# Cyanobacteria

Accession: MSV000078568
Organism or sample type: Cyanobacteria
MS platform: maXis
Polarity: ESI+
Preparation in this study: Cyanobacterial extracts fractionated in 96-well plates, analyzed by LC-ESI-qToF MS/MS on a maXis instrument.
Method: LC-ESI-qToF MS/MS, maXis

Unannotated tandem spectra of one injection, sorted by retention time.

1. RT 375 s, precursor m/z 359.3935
274.190 (100), 235.102 (79), 357.240 (78), 271.180 (74), 241.170 (71), 221.143 (70), 259.216 (69), 357.268 (68), 234.158 (66), 237.142 (66), 275.889 (65), 201.131 (64), 245.116 (64), 340.213 (64), 97.068 (62), 249.138 (62), 277.210 (62), 280.206 (62)

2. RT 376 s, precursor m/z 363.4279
361.234 (100), 321.166 (13), 315.194 (5), 346.243 (5), 339.189 (5), 343.220 (4), 345.239 (4), 95.053 (4), 158.967 (4), 253.190 (4), 250.154 (4), 360.035 (4), 283.224 (3), 348.015 (3), 156.096 (3), 340.172 (3), 149.095 (3), 359.122 (3)

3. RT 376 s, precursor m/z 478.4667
178.086 (100), 250.176 (95), 200.068 (79), 437.301 (59), 251.183 (58), 256.133 (54), 410.228 (54), 272.302 (51), 133.099 (50), 446.278 (50), 187.066 (44), 210.083 (44), 342.124 (44), 102.959 (43), 167.143 (43), 459.279 (43), 300.231 (42), 266.155 (41)

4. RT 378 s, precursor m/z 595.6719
315.192 (100), 569.280 (92), 570.315 (86), 436.226 (76), 469.509 (71), 538.291 (63), 407.229 (62), 552.293 (62), 305.200 (60), 398.277 (60), 463.219 (59), 315.169 (58), 537.240 (58), 481.220 (57), 461.277 (55), 537.281 (55), 571.287 (55), 321.176 (53)

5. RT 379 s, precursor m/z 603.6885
321.173 (100), 339.182 (61), 319.220 (38), 289.147 (26), 322.179 (23), 305.210 (17), 307.157 (14), 320.223 (12), 340.186 (12), 325.171 (8), 327.189 (7), 306.212 (6), 326.163 (5), 308.159 (5), 290.156 (4), 385.145 (4), 589.458 (4), 170.161 (4)

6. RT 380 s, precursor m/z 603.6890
321.174 (100), 339.184 (46), 322.175 (24), 319.224 (17), 307.157 (12), 289.146 (11), 340.188 (10), 305.209 (8), 290.149 (6), 320.230 (5), 308.163 (4), 309.171 (4), 323.179 (3), 292.170 (3), 362.201 (2), 185.095 (2), 306.209 (2), 327.188 (2)

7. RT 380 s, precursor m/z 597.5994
319.221 (100), 595.379 (99), 305.208 (74), 537.284 (36), 569.309 (29), 551.263 (23), 570.267 (21), 570.311 (21), 481.249 (21), 306.207 (20), 509.264 (18), 510.246 (18), 209.049 (18), 335.254 (18), 580.285 (17), 137.134 (17), 496.255 (17), 510.282 (17)

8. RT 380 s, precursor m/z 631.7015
327.189 (100), 328.190 (30), 289.147 (16), 305.210 (15), 319.227 (13), 339.181 (13), 317.209 (13), 493.290 (12), 309.174 (10), 349.177 (10), 138.049 (9), 272.115 (9), 347.191 (9), 144.940 (8), 348.191 (8), 397.231 (8), 165.094 (8), 228.027 (8)

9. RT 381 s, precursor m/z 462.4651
177.090 (100), 250.178 (84), 394.231 (73), 147.077 (66), 327.184 (54), 426.254 (53), 217.082 (51), 215.063 (48), 185.076 (47), 373.252 (43), 325.170 (42), 243.132 (42), 178.092 (40), 163.076 (39), 459.245 (39), 142.059 (38), 340.222 (37), 298.998 (37)

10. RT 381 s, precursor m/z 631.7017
327.190 (100), 305.212 (25), 328.190 (16), 321.175 (15), 585.347 (13), 349.236 (12), 360.272 (10), 289.154 (10), 351.195 (10), 349.267 (10), 306.224 (9), 629.324 (9), 337.142 (9), 149.092 (9), 331.197 (9), 352.064 (9), 616.406 (9), 227.061 (8)

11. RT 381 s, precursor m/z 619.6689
305.207 (100), 337.146 (59), 306.210 (29), 338.147 (20), 355.154 (19), 368.165 (17), 323.127 (15), 304.113 (15), 327.188 (14), 321.176 (12), 305.118 (11), 341.141 (11), 130.986 (11), 306.123 (11), 341.205 (10), 336.136 (10), 207.100 (10), 339.147 (9)

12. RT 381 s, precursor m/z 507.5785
148.076 (100), 236.165 (89), 378.651 (89), 142.066 (79), 380.224 (79), 231.141 (76), 327.185 (76), 229.071 (75), 239.110 (75), 273.031 (75), 368.109 (75), 377.336 (75), 112.050 (71), 211.032 (71), 232.089 (68), 335.217 (68), 375.425 (68), 471.303 (68)

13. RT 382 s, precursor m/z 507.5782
505.312 (100), 351.228 (91), 248.135 (90), 463.813 (84), 333.235 (83), 422.215 (81), 402.193 (72), 485.156 (71), 479.764 (70), 216.088 (68), 447.303 (67), 156.076 (62), 52.076 (61), 200.093 (61), 210.079 (59), 381.191 (59), 335.152 (58), 167.990 (57)

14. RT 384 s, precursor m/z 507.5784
205.062 (100), 109.100 (97), 243.113 (95), 127.039 (90), 461.083 (90), 292.973 (89), 461.311 (87), 188.068 (82), 461.165 (82), 435.316 (77), 289.144 (75), 199.092 (74), 221.048 (74), 145.086 (72), 215.084 (70), 245.116 (70), 354.900 (70), 219.138 (69)

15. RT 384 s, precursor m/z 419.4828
149.026 (100), 326.172 (83), 335.179 (83), 382.194 (81), 223.120 (80), 249.113 (80), 148.073 (77), 141.048 (68), 239.088 (68), 372.178 (64), 151.003 (62), 139.000 (61), 378.151 (61), 249.194 (59), 291.086 (59), 371.089 (59), 285.105 (58), 329.230 (58)

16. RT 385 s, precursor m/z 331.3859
289.145 (100), 93.072 (57), 117.070 (57), 329.163 (55), 325.174 (52), 290.147 (51), 116.055 (49), 145.100 (48), 290.184 (48), 240.114 (47), 189.156 (46), 289.805 (45), 221.104 (42), 257.147 (42), 294.310 (42), 121.108 (40), 133.094 (39), 284.209 (39)

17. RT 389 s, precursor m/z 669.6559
363.249 (100), 359.218 (67), 331.224 (66), 595.292 (36), 364.252 (33), 332.234 (26), 596.286 (24), 494.244 (21), 609.300 (16), 495.240 (14), 597.304 (13), 549.247 (13), 482.841 (12), 333.239 (12), 405.187 (11), 642.293 (11), 360.118 (11), 471.066 (11)

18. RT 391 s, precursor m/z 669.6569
595.289 (100), 331.223 (58), 596.290 (56), 359.217 (42), 363.248 (36), 332.222 (35), 598.302 (25), 597.305 (25), 623.292 (25), 538.290 (23), 493.228 (22), 363.154 (21), 651.279 (20), 568.294 (18), 508.252 (18), 360.216 (17), 535.268 (16), 360.294 (16)

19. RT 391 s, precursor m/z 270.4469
184.168 (100), 268.258 (98), 111.046 (46), 202.227 (44), 185.103 (41), 225.218 (41), 183.079 (39), 160.096 (38), 268.888 (38), 97.064 (37), 261.968 (36), 98.984 (35), 137.057 (34), 171.037 (34), 246.064 (34), 251.171 (34), 126.131 (33), 156.136 (33)

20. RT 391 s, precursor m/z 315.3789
129.073 (100), 215.069 (96), 142.120 (95), 211.151 (95), 149.061 (89), 149.133 (89), 165.097 (80), 279.232 (75), 242.928 (73), 293.028 (69), 255.144 (65), 254.144 (64), 313.167 (64), 313.307 (44)

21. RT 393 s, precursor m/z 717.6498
657.273 (100), 658.280 (61), 554.124 (37), 329.041 (36), 166.090 (34), 318.989 (34), 375.177 (32), 315.131 (32), 370.927 (32), 591.926 (31), 671.310 (31), 135.008 (31), 331.214 (30), 216.094 (29), 212.111 (29), 577.259 (28), 685.246 (28), 161.082 (27)

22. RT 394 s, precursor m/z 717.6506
657.272 (100), 535.270 (60), 396.250 (58), 226.948 (55), 671.300 (54), 672.302 (51), 555.207 (47), 658.280 (47), 433.198 (44), 375.245 (41), 596.292 (38), 382.192 (37), 623.282 (36), 346.141 (35), 477.224 (35), 595.283 (35), 375.192 (34), 516.190 (33)

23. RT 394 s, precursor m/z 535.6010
237.146 (100), 464.297 (98), 350.223 (77), 191.089 (59), 464.360 (48), 264.924 (47), 166.135 (43), 358.864 (43), 422.250 (43), 468.132 (41), 162.058 (40), 319.166 (40), 381.976 (39), 533.262 (39), 252.079 (39), 308.144 (39), 335.227 (39), 398.119 (38)

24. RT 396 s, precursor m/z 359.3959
195.142 (100), 313.149 (83), 305.240 (71), 279.193 (70), 277.217 (66), 177.130 (65), 314.174 (64), 283.206 (59), 215.100 (56), 173.150 (54), 289.177 (53), 159.118 (50), 239.161 (49), 260.205 (49), 92.053 (47), 115.054 (45), 240.196 (45), 147.118 (44)

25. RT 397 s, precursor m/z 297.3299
276.155 (100), 257.248 (74), 159.112 (65), 277.058 (62), 216.857 (61), 237.119 (61), 181.195 (59), 267.131 (59), 177.046 (56), 131.088 (55), 275.200 (54), 282.051 (54), 136.047 (52), 139.107 (52), 170.103 (52), 236.136 (52), 164.077 (51), 210.093 (51)

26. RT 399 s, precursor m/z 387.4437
319.166 (100), 385.195 (79), 385.251 (71), 385.236 (70), 352.252 (54), 319.229 (53), 320.172 (50), 385.288 (46), 178.125 (32), 216.115 (32), 176.084 (32), 175.106 (30), 187.146 (29), 325.222 (29), 201.084 (28), 207.161 (28), 201.130 (28), 369.276 (28)

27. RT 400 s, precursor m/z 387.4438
385.247 (100), 385.283 (62), 319.159 (59), 257.115 (58), 385.181 (58), 149.028 (51), 307.263 (50), 349.271 (50), 119.083 (44), 171.082 (44), 229.205 (43), 349.060 (42), 341.238 (41), 285.113 (39), 216.995 (38), 291.186 (38), 274.969 (38), 321.241 (38)

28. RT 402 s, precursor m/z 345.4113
343.223 (100), 169.048 (56), 181.103 (55), 342.102 (50), 165.128 (50), 261.077 (50), 119.081 (48), 177.094 (47), 163.074 (46), 343.280 (46), 139.081 (45), 113.041 (44), 270.313 (44), 283.205 (44), 287.143 (43), 190.132 (42), 245.226 (42), 235.204 (41)

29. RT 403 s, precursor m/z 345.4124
343.223 (100), 287.196 (33), 314.045 (28), 187.112 (27), 315.238 (26), 180.108 (24), 289.036 (24), 201.981 (24), 160.107 (23), 309.191 (23), 324.092 (23), 131.079 (22), 149.129 (22), 155.084 (22), 253.257 (22), 327.221 (22), 187.148 (21), 264.881 (21)

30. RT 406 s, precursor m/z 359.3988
158.961 (100), 283.161 (81), 226.951 (70), 357.204 (63), 298.125 (61), 130.121 (57), 204.003 (57), 242.191 (57), 173.100 (55), 241.207 (55), 334.144 (55), 123.083 (54), 187.113 (54), 279.194 (54), 281.012 (54), 223.115 (52), 271.007 (52), 313.210 (52)
